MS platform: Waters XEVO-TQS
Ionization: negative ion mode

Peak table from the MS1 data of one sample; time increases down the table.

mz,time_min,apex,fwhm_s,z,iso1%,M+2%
168.947,0.22,1.9e6,21,-,-,-
172.340,0.26,2.5e6,21,-,-,-
314.847,0.26,1.9e6,16,-,-,-
235.208,0.31,2.9e6,18,-,-,-
170.612,0.35,2.9e6,11,-,-,-
117.281,0.35,2.4e6,16,-,-,-
170.932,0.40,2.9e6,21,-,-,-
146.731,0.40,2.8e6,16,-,-,-
61.451,0.44,5.1e6,24,-,-,-
171.636,0.44,3.7e6,58,-,-,-
146.923,0.44,3.1e6,18,-,-,-
196.860,0.44,2.5e6,13,-,-,-
217.923,0.44,2.4e6,13,-,-,-
171.892,0.48,4.4e6,40,-,-,-
171.764,0.48,3.9e6,50,-,-,-
159.024,0.48,3.5e6,29,-,-,-
146.859,0.48,3.0e6,11,-,-,-
173.236,0.48,3.0e6,24,-,-,-
158.768,0.53,3.7e6,32,-,-,-
171.508,0.53,3.6e6,32,-,-,-
147.051,0.53,3.3e6,11,-,-,-
171.700,0.57,4.4e6,34,-,-,-
159.152,0.57,3.4e6,16,-,-,-
293.017,0.62,1.2e7,13,-,-,-
339.301,0.62,1.1e7,8,-,-,-
338.725,0.62,1.1e7,13,-,-,-
292.825,0.62,9.7e6,13,-,-,-
158.960,0.62,4.0e6,53,-,-,-
420.727,0.62,3.9e6,16,-,-,-
116.448,0.62,3.9e6,24,-,-,-
234.952,0.62,3.5e6,29,-,-,-
171.828,0.62,3.5e6,84,-,-,-
158.703,0.62,3.0e6,34,-,-,-
172.148,0.62,2.9e6,79,-,-,-
150.445,0.62,2.8e6,18,-,-,-
92.952,0.62,2.4e6,21,-,-,-
155.118,0.62,2.4e6,53,-,-,-
311.070,0.66,1.2e7,16,-,-,-
311.133,0.66,1.1e7,11,-,-,-
325.217,0.66,1.1e7,11,-,-,-
324.705,0.66,1.0e7,16,-,-,-
325.281,0.66,9.2e6,11,-,-,-
325.025,0.66,9.0e6,8,-,-,-
310.941,0.66,9.0e6,13,-,-,-
310.813,0.66,8.9e6,8,-,-,-
293.273,0.66,8.5e6,16,-,-,-
311.390,0.66,8.3e6,8,-,-,-
134.823,0.66,5.5e6,11,-,-,-
135.015,0.66,4.1e6,16,-,-,-
240.714,0.66,3.5e6,29,-,-,-
172.212,0.66,2.4e6,26,-,-,-
268.946,0.70,1.1e7,13,-,-,-
280.917,0.70,1.1e7,18,-,-,-
296.986,0.70,1.1e7,8,-,-,-
282.582,0.70,1.1e7,16,-,-,-
284.438,0.70,9.5e6,26,-,-,-
226.758,0.70,9.3e6,16,-,-,-
241.098,0.70,9.2e6,16,-,-,-
240.906,0.70,8.8e6,11,-,-,-
299.162,0.70,8.4e6,16,-,-,-
241.034,0.70,8.3e6,13,-,-,-
241.226,0.70,8.3e6,13,-,-,-
268.818,0.70,8.1e6,16,-,-,-
296.794,0.70,7.5e6,16,-,-,-
240.970,0.70,7.2e6,16,-,-,-
268.754,0.70,7.1e6,21,-,-,-
268.882,0.70,6.3e6,16,-,-,-
269.074,0.70,6.1e6,13,-,-,-
425.208,0.70,6.1e6,11,-,-,-
296.602,0.70,5.7e6,18,-,-,-
297.498,0.70,5.2e6,8,-,-,-
399.155,0.70,4.1e6,21,-,-,-
298.586,0.70,3.8e6,40,-,-,-
171.956,0.75,4.8e6,42,-,-,-
171.444,0.75,3.3e6,32,-,-,-
137.064,0.88,3.3e6,18,-,-,-
179.895,0.88,3.1e6,97,-,-,-
283.350,0.92,1.1e7,63,-,-,-
283.158,0.92,1.0e7,87,-,-,-
150.957,0.92,8.2e6,87,-,-,-
151.085,0.92,8.0e6,82,-,-,-
146.859,0.92,7.7e6,53,-,-,-
173.172,0.92,6.9e6,11,-,-,-
172.724,0.92,6.3e6,11,-,-,-
94.872,0.92,5.9e6,13,-,-,-
116.640,0.92,5.8e6,13,-,-,-
116.833,0.92,5.5e6,32,-,-,-
299.034,0.92,5.2e6,11,-,-,-
298.842,0.92,5.0e6,16,-,-,-
117.153,0.92,4.7e6,18,-,-,-
174.837,0.92,4.4e6,37,-,-,-
94.808,0.92,4.3e6,16,-,-,-
179.703,0.92,4.2e6,16,-,-,-
154.734,0.92,4.2e6,13,-,-,-
175.157,0.92,4.0e6,32,-,-,-
154.990,0.92,3.8e6,21,-,-,-
95.128,0.92,3.7e6,24,-,-,-
174.517,0.92,3.7e6,29,-,-,-
174.453,0.92,3.6e6,13,-,-,-
240.650,0.92,3.5e6,21,-,-,-
